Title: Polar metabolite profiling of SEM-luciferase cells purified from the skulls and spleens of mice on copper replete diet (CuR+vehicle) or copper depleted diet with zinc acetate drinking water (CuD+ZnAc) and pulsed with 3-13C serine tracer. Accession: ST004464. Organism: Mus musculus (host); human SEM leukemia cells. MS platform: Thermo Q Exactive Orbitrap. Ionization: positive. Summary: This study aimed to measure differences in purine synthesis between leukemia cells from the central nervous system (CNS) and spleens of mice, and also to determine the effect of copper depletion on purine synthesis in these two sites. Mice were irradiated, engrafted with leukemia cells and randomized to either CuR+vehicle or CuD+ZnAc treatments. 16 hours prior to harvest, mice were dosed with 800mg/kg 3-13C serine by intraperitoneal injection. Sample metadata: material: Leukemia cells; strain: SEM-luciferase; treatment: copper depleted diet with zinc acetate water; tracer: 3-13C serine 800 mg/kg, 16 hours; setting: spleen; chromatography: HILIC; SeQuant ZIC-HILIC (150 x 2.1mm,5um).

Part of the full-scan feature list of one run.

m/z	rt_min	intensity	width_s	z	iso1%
473.235	5.76	5.8e4	12	-	-
242.218	5.78	1.2e5	24	-	-
441.921	5.78	6.6e4	19	-	-
443.279	5.80	7.4e4	12	-	-
72.080	5.82	6.1e5	40	-	-
150.127	5.82	7.1e4	41	-	-
173.164	5.82	6.2e4	8	-	-
172.141	5.82	5.3e4	10	-	-
678.445	5.84	5.4e4	9	-	-
391.333	5.86	5.8e4	8	-	-
123.096	5.88	1.8e5	29	-	-
187.180	5.88	8.6e4	34	-	-
128.143	5.89	2.9e5	15	-	-
435.913	5.89	9.8e4	41	-	-
326.994	5.89	8.4e4	12	-	-
223.097	5.91	3.3e5	30	-	-
378.950	5.91	1.2e5	15	-	-
421.937	5.91	8.4e4	29	-	-
491.954	5.91	8.0e4	17	-	-
398.955	5.93	2.0e5	26	-	-
167.048	5.93	1.3e5	27	-	-
443.308	5.93	1.0e5	34	-	-
496.909	5.93	9.5e4	19	-	-
343.243	5.93	8.0e4	17	-	-
241.150	5.95	2.6e5	36	-	-
206.075	5.95	2.0e5	28	-	-
500.341	5.95	1.5e5	15	-	-
764.542	5.95	1.0e5	12	-	-
500.972	5.95	1.0e5	31	-	-
217.101	5.95	9.1e4	35	-	-
135.080	5.95	8.3e4	36	-	-
493.284	5.95	7.4e4	14	-	-
436.906	5.95	7.3e4	16	-	-
118.122	5.97	4.0e5	20	-	-
459.949	5.97	2.8e5	44	1	29
183.061	5.97	1.7e5	36	-	-
348.978	5.97	1.7e5	6	-	-
126.054	5.97	9.0e4	31	-	-
84.063	5.97	7.7e4	35	-	-
180.138	5.97	7.1e4	7	-	-
199.000	5.97	6.5e4	13	-	-
168.011	5.99	2.6e5	8	-	-
129.104	6.01	1.4e5	9	-	-
762.945	6.01	1.3e5	7	-	-
852.861	6.03	1.5e5	29	-	-
116.074	6.03	1.5e5	15	-	-
122.088	6.03	1.4e5	16	-	-
858.870	6.03	8.6e4	7	-	-
112.050	6.03	8.3e4	6	-	-
273.064	6.05	4.2e5	16	-	-
347.042	6.05	2.1e5	13	-	-
102.091	6.05	1.2e5	41	-	-
473.236	6.05	8.7e4	8	-	-
196.060	6.05	7.9e4	14	-	-
513.052	6.07	1.3e5	30	-	-
542.926	6.09	3.9e5	15	1	27
680.997	6.09	1.8e5	13	-	-
710.965	6.09	1.7e5	9	-	-
128.034	6.09	1.3e5	46	-	-
347.092	6.09	1.2e5	13	-	-
160.180	6.09	1.2e5	15	-	-
327.018	6.11	2.8e5	18	-	-
388.968	6.11	2.3e5	13	-	-
311.026	6.11	2.2e5	21	-	-
784.928	6.11	2.0e5	12	-	-
101.070	6.13	7.1e5	5	-	-
157.060	6.13	5.0e5	16	-	-
167.081	6.13	4.7e5	16	-	-
226.119	6.13	4.5e5	82	-	-
159.076	6.13	2.4e5	16	-	-
263.080	6.13	2.2e5	7	-	-
230.182	6.13	2.0e5	21	-	-
104.107	6.13	2.0e5	30	-	-
245.070	6.13	1.5e5	14	-	-
118.074	6.13	1.3e5	23	-	-
429.039	6.13	1.2e5	10	-	-
70.065	6.15	5.3e5	25	-	-
390.101	6.15	4.4e5	14	-	-
559.965	6.15	2.6e5	9	-	-
158.044	6.15	1.8e5	14	-	-
194.047	6.15	1.7e5	15	-	-
182.047	6.15	1.3e5	12	-	-
369.060	6.15	1.0e5	6	-	-
190.107	6.16	3.3e5	29	-	-
462.066	6.16	3.2e5	15	-	-
184.060	6.16	2.8e5	13	-	-
363.075	6.16	2.5e5	15	-	-
176.127	6.16	2.4e5	16	-	-
410.947	6.16	2.3e5	7	-	-
806.910	6.16	2.1e5	8	-	-
554.083	6.16	2.1e5	13	-	-
116.074	6.16	1.9e5	23	-	-
325.050	6.16	1.9e5	10	-	-
244.073	6.16	1.9e5	38	-	-
233.061	6.16	1.8e5	16	-	-
424.086	6.16	1.8e5	14	-	-
357.065	6.16	1.7e5	15	-	-
112.075	6.16	1.6e5	83	-	-
397.052	6.16	1.6e5	13	-	-
403.063	6.16	1.6e5	17	-	-
